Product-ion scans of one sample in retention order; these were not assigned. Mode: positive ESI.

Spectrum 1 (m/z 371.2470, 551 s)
strong (>30%): 268.213
medium (5-30%): 259.097 267.153 269.165 277.146 307.161 311.182 351.215 352.259 353.206

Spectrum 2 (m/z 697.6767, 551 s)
strong (>30%): 551.330 569.299 652.352 679.369 680.339
medium (5-30%): 552.330 634.375 635.291 662.304 681.349

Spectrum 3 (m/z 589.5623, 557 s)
strong (>30%): 443.302 461.293 544.294 572.299
medium (5-30%): 375.247 442.316 462.261 545.337 555.991 573.248

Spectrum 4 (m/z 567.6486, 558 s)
strong (>30%): 318.224 550.260
medium (5-30%): 214.080 232.081 319.218 336.225 437.232 549.339 551.319
weak (<5%): 456.227

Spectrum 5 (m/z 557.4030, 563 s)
strong (>30%): 525.042 526.040 539.055
medium (5-30%): 527.050 540.011 541.033
weak (<5%): 511.114 513.083 514.134 524.035

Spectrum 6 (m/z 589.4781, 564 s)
strong (>30%): 322.135 529.105 544.308 555.982 556.996 558.053 572.255 573.322
medium (5-30%): 393.260 461.256

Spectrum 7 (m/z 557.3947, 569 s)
strong (>30%): 525.029 526.039 539.035 540.045
medium (5-30%): 513.073 527.026 541.014
weak (<5%): 511.073 514.165 524.041

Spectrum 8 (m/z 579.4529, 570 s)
strong (>30%): 547.992 549.013
medium (5-30%): 354.166 480.302 481.348 531.002 547.019 550.031 560.972
weak (<5%): 531.964

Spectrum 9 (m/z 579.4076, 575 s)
strong (>30%): 547.970 548.983
medium (5-30%): 531.002 546.990 549.992 561.042
weak (<5%): 337.257 480.263 532.038 562.002

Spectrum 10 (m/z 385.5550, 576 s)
strong (>30%): 367.222 368.309
medium (5-30%): 253.197 254.980 257.150 259.165 273.152 312.131 349.255 366.328

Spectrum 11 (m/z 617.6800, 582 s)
strong (>30%): 261.224 599.353 600.332 601.319
medium (5-30%): 232.116 317.254 335.220 386.281 453.332 471.325

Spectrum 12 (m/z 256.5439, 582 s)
strong (>30%): 130.138 237.244
medium (5-30%): 156.084 171.083 184.963 199.139 213.062 226.053 227.117 236.782

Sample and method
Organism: Fungi
Instrument: amaZon X
Preparation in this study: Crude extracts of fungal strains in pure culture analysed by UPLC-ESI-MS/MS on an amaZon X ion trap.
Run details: material: crude extract of pure fungal culture; method: UPLC-ESI-MS/MS, amaZon X; setting: root endosphere isolate
Dataset: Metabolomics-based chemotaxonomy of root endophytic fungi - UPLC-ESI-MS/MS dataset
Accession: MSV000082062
